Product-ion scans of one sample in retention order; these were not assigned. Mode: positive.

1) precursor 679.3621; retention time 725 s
strong (>30%): 473.2766 535.2699 549.3499 623.3459 661.1631 662.4459
medium (5-30%): 401.1449 461.0503 594.1071 618.4584

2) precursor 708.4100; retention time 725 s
strong (>30%): 621.3291 690.3535
medium (5-30%): 431.8739 623.2225 623.9281 650.7368 684.5994 691.4301 699.2911 708.4100

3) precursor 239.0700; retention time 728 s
strong (>30%): 89.0553 122.9415 132.9879 151.1658 177.1758 179.1167 180.9141 195.1360 196.0593 221.2339

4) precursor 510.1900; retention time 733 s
strong (>30%): 237.0794 238.0798 239.0759

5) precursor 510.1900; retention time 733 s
strong (>30%): 461.0697
medium (5-30%): 237.0410 238.0519 239.0286
weak (<5%): 459.7166

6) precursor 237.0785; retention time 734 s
strong (>30%): 104.0882 219.1779
medium (5-30%): 123.0562 137.1234 172.1590 179.1570 195.1109 207.1312 218.1203 219.8640

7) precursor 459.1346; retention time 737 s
strong (>30%): 237.0793
medium (5-30%): 163.0604 221.0843 281.0509 355.0701 403.2009
weak (<5%): 149.0447 285.0096

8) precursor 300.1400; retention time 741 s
strong (>30%): 244.1422 265.0053 282.1545 283.1131
medium (5-30%): 215.0931 218.0966 230.0828 245.0731 255.2041 258.0948

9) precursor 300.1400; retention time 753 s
strong (>30%): 240.1529 282.1840 283.1472
medium (5-30%): 105.0730 208.1010 214.9392 241.9845 245.0990 265.2158 270.2255

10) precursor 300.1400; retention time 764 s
strong (>30%): 168.1145 282.2153 283.1772
medium (5-30%): 98.0729 164.9431 182.9259 214.8384 241.0061 254.2968 292.3325

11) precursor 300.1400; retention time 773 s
strong (>30%): 283.1919 300.1402
medium (5-30%): 164.9053 168.1429 208.1351 211.9544 225.2456 240.0381 282.1537
weak (<5%): 256.1132

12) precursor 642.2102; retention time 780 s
strong (>30%): 237.0789 355.0693
medium (5-30%): 223.0633 281.0508 285.0099 299.0646 341.0206 359.0287 371.1028 429.0868

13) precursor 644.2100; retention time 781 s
strong (>30%): 373.1043 595.0195
medium (5-30%): 355.0533 356.1702 357.1581 371.0943 372.1332 446.2371 447.1394 609.1176

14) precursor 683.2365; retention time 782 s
strong (>30%): 529.8007 563.0261 598.1584 623.4224 624.6645 625.3442 644.6590 648.3206 664.3945 665.4196

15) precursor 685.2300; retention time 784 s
strong (>30%): 430.0553 667.5448 668.4762
medium (5-30%): 555.3459 570.5200 600.1169 624.1614 625.3068 627.4922 649.1789

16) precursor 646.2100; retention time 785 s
strong (>30%): 358.9936 596.2523 597.1279
medium (5-30%): 357.0659 372.9010 374.0053 375.0373 447.1447 449.1395 611.1252

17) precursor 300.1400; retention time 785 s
strong (>30%): 282.1812 283.1916
medium (5-30%): 109.0835 174.9757 209.1627 240.2802 240.9321 254.1000 258.3073 265.2399

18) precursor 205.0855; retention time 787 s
strong (>30%): 205.0861
medium (5-30%): 163.1128

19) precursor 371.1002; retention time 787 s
strong (>30%): 266.9991 285.0097 355.0702
medium (5-30%): 133.0860 281.0508 299.0629
weak (<5%): 111.0437 158.9637 268.9784

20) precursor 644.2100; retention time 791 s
strong (>30%): 373.0651 595.0974
medium (5-30%): 356.1365 357.1284 371.1588 372.1884 447.1552 594.2001 609.1888 627.4908

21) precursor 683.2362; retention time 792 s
strong (>30%): 598.0361 625.2302 665.2790 666.3719
medium (5-30%): 357.2106 481.5339 547.3060 553.2998 599.1211 623.3685

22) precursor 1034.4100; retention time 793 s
strong (>30%): 1017.3018
medium (5-30%): 763.2247 803.2488 973.4716

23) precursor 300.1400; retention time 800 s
strong (>30%): 282.1473 283.1934
medium (5-30%): 151.8886 152.9788 211.0547 237.0990 240.1438 247.2401 258.9271 291.1327

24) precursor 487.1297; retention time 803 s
strong (>30%): 414.9975 431.0854
medium (5-30%): 375.3017 469.4461

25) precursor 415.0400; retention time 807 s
strong (>30%): 302.0959 326.9837 357.0693 397.1649
medium (5-30%): 255.1096 267.1120 283.1659 301.0990 344.9020 396.2615

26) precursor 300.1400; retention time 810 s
strong (>30%): 282.1603 283.2489
medium (5-30%): 162.0098 202.2168 205.9370 218.1402 226.1115 240.0638 254.1739 266.1804

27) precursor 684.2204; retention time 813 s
strong (>30%): 578.9925 635.1650
medium (5-30%): 429.1371 561.0753 562.9899 569.2849 626.5114 634.4861 666.5342 667.5007

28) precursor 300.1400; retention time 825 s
strong (>30%): 283.2044 300.1363
medium (5-30%): 152.0541 200.1422 245.1425 258.1361 264.2406 270.2231 271.9726
weak (<5%): 210.1717

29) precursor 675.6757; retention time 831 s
strong (>30%): 184.0733
medium (5-30%): 185.0770 186.0778

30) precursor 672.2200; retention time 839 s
strong (>30%): 237.0793 355.0697
medium (5-30%): 163.0605 221.0844 281.0510 299.0614 311.0977 327.0929 400.9846 415.0367

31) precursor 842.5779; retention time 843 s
strong (>30%): 757.1199 824.3113
medium (5-30%): 184.0063 597.9545 699.4243 712.3830 766.9568 782.3378 783.5355 810.7946

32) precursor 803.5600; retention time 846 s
strong (>30%): 219.1407 220.1176
medium (5-30%): 203.0889 204.0752 221.1194 730.3959 785.6575 786.4467
weak (<5%): 729.5820

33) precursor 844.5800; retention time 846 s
strong (>30%): 785.4024 788.3847
medium (5-30%): 502.6068 732.4185 787.4880 826.6350

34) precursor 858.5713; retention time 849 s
strong (>30%): 640.2917 773.1591 799.4136 822.3466 840.5827
medium (5-30%): 422.1246 726.6628 798.5872 800.5657 839.7826

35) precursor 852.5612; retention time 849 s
strong (>30%): 706.4780 707.5824 763.5438 767.0991 779.3773 792.5262 793.5369 794.3406 834.4949 835.5759

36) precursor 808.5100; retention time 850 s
strong (>30%): 370.1740 589.3448 808.5145
medium (5-30%): 152.0069 219.1746 241.1565 371.1771 588.3416 590.3479
weak (<5%): 220.1779

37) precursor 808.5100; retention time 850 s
strong (>30%): 370.1246 371.1346 588.3183 589.2872
medium (5-30%): 241.0942 372.1179 590.2886
weak (<5%): 242.1180

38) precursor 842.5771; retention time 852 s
strong (>30%): 757.4160 785.1738 842.5853
medium (5-30%): 366.0981 441.3779 501.0323 697.3859 722.5091 824.6401 833.2133

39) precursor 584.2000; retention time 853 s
strong (>30%): 237.0794 238.0798 239.0759
medium (5-30%): 311.0978 313.0954

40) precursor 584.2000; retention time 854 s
strong (>30%): 534.9972
medium (5-30%): 237.0212 238.0081 239.0213

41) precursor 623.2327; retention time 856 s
strong (>30%): 567.3018
medium (5-30%): 201.1305 265.1149 313.2525 337.2114 511.2427 563.4052 564.6245 604.4246 605.1349

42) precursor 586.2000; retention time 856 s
strong (>30%): 237.0794 238.0800 239.0759
medium (5-30%): 240.0771 241.0723 313.0948

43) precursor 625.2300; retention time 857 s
strong (>30%): 331.2419 387.2824 565.2042
medium (5-30%): 210.7805 305.2096 313.2684 489.0305 541.1507 606.4552 608.3729

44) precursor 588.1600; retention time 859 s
strong (>30%): 539.0969
medium (5-30%): 239.0486 240.0489 241.0249 538.2967
weak (<5%): 375.0509

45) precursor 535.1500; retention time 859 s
strong (>30%): 237.0796 238.0800 239.0760 311.0976 313.0954
medium (5-30%): 163.0604 221.0849 225.0424 241.0388 312.0986

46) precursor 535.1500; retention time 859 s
strong (>30%): 237.0959 238.0927 239.0874
medium (5-30%): 311.1571 312.1142 313.1293

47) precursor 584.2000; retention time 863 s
strong (>30%): 237.0793 238.0798 239.0756
medium (5-30%): 311.0986 313.0945

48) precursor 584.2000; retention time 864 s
strong (>30%): 535.0983
medium (5-30%): 237.0972 238.0995 239.0826 373.1246 534.2572

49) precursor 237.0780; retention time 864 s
strong (>30%): 104.0305 122.9359 162.8529
medium (5-30%): 109.0492 120.9538 152.9084 207.0437

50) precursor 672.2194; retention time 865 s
strong (>30%): 237.0794 327.0930 355.0699
medium (5-30%): 163.0604 221.0844 253.0743 281.0512 299.0617 311.0974 341.0173

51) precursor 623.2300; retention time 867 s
strong (>30%): 313.2149 567.2748
medium (5-30%): 159.0737 171.1566 239.2072 367.2883 563.3278 604.6190 605.4562 615.0099

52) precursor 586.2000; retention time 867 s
strong (>30%): 237.0793 238.0800 239.0759
medium (5-30%): 240.0770 241.0723 313.0960

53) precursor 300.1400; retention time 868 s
strong (>30%): 199.0884 240.1931 282.1959 283.1421
medium (5-30%): 138.0592 159.1560 168.1968 201.0387 225.0117 254.0795

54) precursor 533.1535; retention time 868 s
strong (>30%): 237.0794 311.0988
medium (5-30%): 95.0854 123.0412 163.0604 196.1690 221.0839 225.0427 255.1200 359.0293

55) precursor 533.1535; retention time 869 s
strong (>30%): 236.9518
medium (5-30%): 310.9839 515.3912
weak (<5%): 473.3704

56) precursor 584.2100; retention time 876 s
strong (>30%): 535.0133
medium (5-30%): 237.0236 238.0228 239.0558
weak (<5%): 567.2697

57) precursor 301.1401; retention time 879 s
strong (>30%): 240.1820
medium (5-30%): 170.9226 206.9862 255.2533 283.2359
weak (<5%): 283.9713

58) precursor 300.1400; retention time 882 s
strong (>30%): 282.2000 283.2350
medium (5-30%): 98.9500 122.0947 152.0635 238.9452 239.9779 241.0274 243.1212 259.0359

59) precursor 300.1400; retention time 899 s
strong (>30%): 239.9641 282.2317 283.2312
medium (5-30%): 98.0565 163.0338 167.9537 212.1592 225.1534 258.1751 265.1736

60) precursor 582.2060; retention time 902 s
strong (>30%): 236.9839 533.0026
medium (5-30%): 311.0044 370.9959

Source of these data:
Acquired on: LTQ Velos ETD
Preparation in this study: Plasma extracted with MPLEx (chloroform/methanol 2:1); lipids analysed by UPLC CSH column, ESI positive mode, Velos-ETD Orbitrap with HCD/CID fragmentation.
Study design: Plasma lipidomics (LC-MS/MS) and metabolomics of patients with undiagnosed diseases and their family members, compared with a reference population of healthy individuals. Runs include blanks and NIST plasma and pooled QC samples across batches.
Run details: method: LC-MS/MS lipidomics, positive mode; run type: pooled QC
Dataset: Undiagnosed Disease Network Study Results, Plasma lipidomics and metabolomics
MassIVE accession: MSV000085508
